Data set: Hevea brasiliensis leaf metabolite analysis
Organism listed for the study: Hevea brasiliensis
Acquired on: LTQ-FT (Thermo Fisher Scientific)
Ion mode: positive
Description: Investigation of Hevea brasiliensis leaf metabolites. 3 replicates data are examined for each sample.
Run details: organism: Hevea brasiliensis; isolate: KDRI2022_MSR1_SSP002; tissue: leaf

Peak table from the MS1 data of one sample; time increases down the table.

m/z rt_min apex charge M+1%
810.419 1.74 1.1e4 2 95
810.403 1.74 5.9e3 2 77
1123.684 4.31 2.2e4 - -
1125.691 4.31 6.0e3 - -
610.278 5.03 3.0e4 1 44
308.000 5.09 2.4e4 - -
266.015 5.11 1.3e4 - -
208.038 5.14 1.7e4 - -
223.452 5.14 1.2e4 - -
378.035 5.17 2.8e4 - -
309.998 5.17 2.6e4 - -
394.974 5.17 2.5e4 - -
607.265 5.17 1.6e4 - -
267.011 5.17 1.5e4 - -
208.036 5.17 1.2e4 - -
235.177 5.22 1.1e4 - -
311.994 5.22 6.1e3 - -
271.188 5.24 1.1e4 - -
304.641 5.24 6.1e3 - -
625.276 5.27 6.5e3 - -
236.184 5.27 5.6e3 - -
406.044 5.30 1.6e4 - -
811.419 5.30 1.2e4 - -
245.080 5.30 6.5e3 - -
609.090 5.32 2.1e4 - -
707.059 5.32 1.9e4 - -
391.186 5.32 1.3e4 - -
422.021 5.32 1.1e4 - -
307.994 5.32 9.3e3 - -
244.024 5.32 8.8e3 - -
1118.723 5.32 6.3e3 - -
1101.697 5.36 2.3e4 1 87
504.011 5.36 2.2e4 - -
376.029 5.36 1.9e4 1 17
609.103 5.36 1.7e4 - -
376.035 5.36 1.6e4 - -
249.206 5.36 1.5e4 - -
810.399 5.36 8.0e3 2 119
810.373 5.36 7.9e3 2 82
309.991 5.36 7.8e3 - -
380.032 5.39 3.1e4 - -
235.177 5.39 2.2e4 - -
380.994 5.39 1.4e4 - -
380.022 5.39 7.2e3 - -
418.959 5.42 2.8e4 - -
310.803 5.45 1.3e4 - -
718.580 5.45 1.1e4 - -
446.728 5.45 6.5e3 - -
348.758 5.47 1.2e4 - -
287.156 5.47 1.2e4 - -
556.642 5.50 2.8e4 - -
235.181 5.50 1.8e4 - -
212.841 5.50 1.3e4 - -
296.801 5.50 1.2e4 - -
212.839 5.50 1.2e4 - -
516.689 5.50 9.7e3 - -
380.765 5.53 3.5e4 - -
638.606 5.53 2.5e4 - -
1141.658 5.53 1.3e4 - -
296.798 5.53 1.3e4 - -
466.723 5.53 1.2e4 - -
380.755 5.53 7.6e3 - -
464.727 5.55 3.3e4 - -
718.609 5.55 2.6e4 - -
634.647 5.55 2.0e4 - -
550.686 5.55 1.7e4 - -
382.763 5.55 1.6e4 - -
287.160 5.55 8.6e3 - -
464.711 5.55 8.1e3 - -
376.806 5.58 2.7e4 - -
800.573 5.58 2.1e4 - -
884.535 5.58 1.9e4 - -
886.533 5.58 1.5e4 - -
878.560 5.60 1.9e4 - -
208.883 5.60 1.2e4 - -
841.569 5.60 1.0e4 - -
964.515 5.60 9.4e3 - -
359.745 5.60 9.2e3 - -
710.621 5.63 3.2e4 - -
714.650 5.63 3.1e4 - -
794.602 5.63 3.1e4 - -
546.728 5.63 3.0e4 - -
710.643 5.63 2.9e4 - -
585.711 5.63 2.7e4 - -
544.710 5.63 2.5e4 - -
882.575 5.63 2.3e4 - -
292.840 5.63 2.2e4 - -
794.575 5.63 2.1e4 - -
878.527 5.63 2.0e4 - -
460.754 5.63 1.9e4 - -
796.573 5.63 1.9e4 - -
292.844 5.63 1.6e4 - -
273.137 5.63 1.6e4 - -
647.237 5.63 1.5e4 - -
796.600 5.63 1.4e4 - -
376.797 5.63 1.3e4 - -
206.887 5.63 1.2e4 - -
208.881 5.63 6.2e3 - -
208.884 5.66 1.6e4 - -
1136.423 5.66 1.4e4 - -
884.490 5.66 8.9e3 - -
596.701 5.69 3.3e4 - -
296.814 5.69 1.3e4 - -
464.721 5.69 7.0e3 - -
311.051 5.71 2.5e4 - -
213.072 5.71 1.9e4 - -
539.622 5.71 9.7e3 - -
213.075 5.74 3.2e4 - -
213.074 5.74 1.6e4 - -
446.984 5.76 1.6e4 - -
380.032 5.79 1.4e4 - -
377.041 5.79 1.2e4 - -
235.181 5.84 2.5e4 - -
309.998 5.84 2.4e4 - -
249.206 5.84 6.7e3 - -
293.140 5.93 2.2e4 - -
293.144 5.93 1.7e4 - -
489.193 5.96 1.6e4 - -
666.209 6.04 1.8e4 - -
396.259 6.04 1.7e4 - -
814.240 6.04 9.8e3 - -
258.110 6.08 3.0e4 - -
606.188 6.08 1.9e4 - -
455.116 6.08 1.9e4 - -
506.172 6.08 1.7e4 - -
620.203 6.08 1.1e4 - -
258.106 6.08 9.1e3 - -
258.108 6.08 8.1e3 - -
492.193 6.08 7.0e3 - -
358.135 6.12 8.6e3 - -
328.116 6.12 6.5e3 - -
490.161 6.16 3.5e4 1 18
380.108 6.16 2.9e4 - -
309.998 6.16 2.2e4 - -
343.124 6.16 1.5e4 - -
245.084 6.16 5.7e3 - -
490.185 6.19 1.8e4 - -
290.076 6.19 1.5e4 - -
365.102 6.19 1.0e4 - -
361.134 6.19 1.0e4 - -
810.373 6.19 9.2e3 2 110
204.086 6.19 9.1e3 - -
420.162 6.19 8.3e3 - -
417.160 6.19 6.6e3 - -
361.153 6.22 3.0e4 - -
315.129 6.22 1.6e4 - -
203.050 6.22 7.9e3 - -
342.131 6.22 7.7e3 - -
382.082 6.22 7.4e3 - -
332.155 6.25 2.5e4 - -
203.053 6.25 2.0e4 - -
810.400 6.25 1.2e4 2 98
652.219 6.25 1.2e4 - -
543.125 6.25 8.9e3 - -
362.097 6.25 8.8e3 - -
332.153 6.25 6.3e3 - -
332.148 6.25 5.3e3 - -
204.087 6.28 2.0e4 - -
263.579 6.28 1.7e4 - -
652.201 6.28 1.5e4 - -
261.102 6.28 1.5e4 - -
864.302 6.28 1.3e4 - -
1123.678 6.28 1.1e4 - -
263.574 6.28 1.0e4 - -
261.097 6.28 9.2e3 - -
203.051 6.28 8.9e3 - -
359.743 6.28 7.8e3 - -
380.029 6.28 5.9e3 - -
505.176 6.32 2.0e4 - -
869.258 6.32 1.8e4 - -
864.271 6.32 1.7e4 - -
261.102 6.32 1.3e4 - -
351.132 6.32 1.0e4 - -
249.206 6.32 9.8e3 - -
869.226 6.32 8.9e3 - -
610.275 6.32 8.1e3 - -
723.196 6.34 3.2e4 1 31
1044.355 6.34 2.6e4 - -
1046.389 6.34 2.0e4 1 32
351.125 6.34 1.7e4 - -
235.177 6.34 1.6e4 - -
690.215 6.34 1.5e4 - -
702.285 6.34 1.2e4 - -
353.602 6.34 9.4e3 - -
249.204 6.34 5.7e3 - -
523.187 6.37 3.0e4 - -
381.070 6.37 2.5e4 - -
380.032 6.37 2.4e4 - -
1044.312 6.37 2.0e4 - -
522.196 6.37 2.0e4 - -
685.209 6.37 1.9e4 - -
847.293 6.37 1.8e4 - -
1101.697 6.37 1.7e4 - -
704.271 6.37 1.5e4 - -
289.092 6.37 1.4e4 - -
1188.426 6.37 1.3e4 - -
851.265 6.37 1.3e4 - -
708.192 6.37 1.2e4 - -
689.180 6.37 9.2e3 - -
689.200 6.37 8.4e3 - -
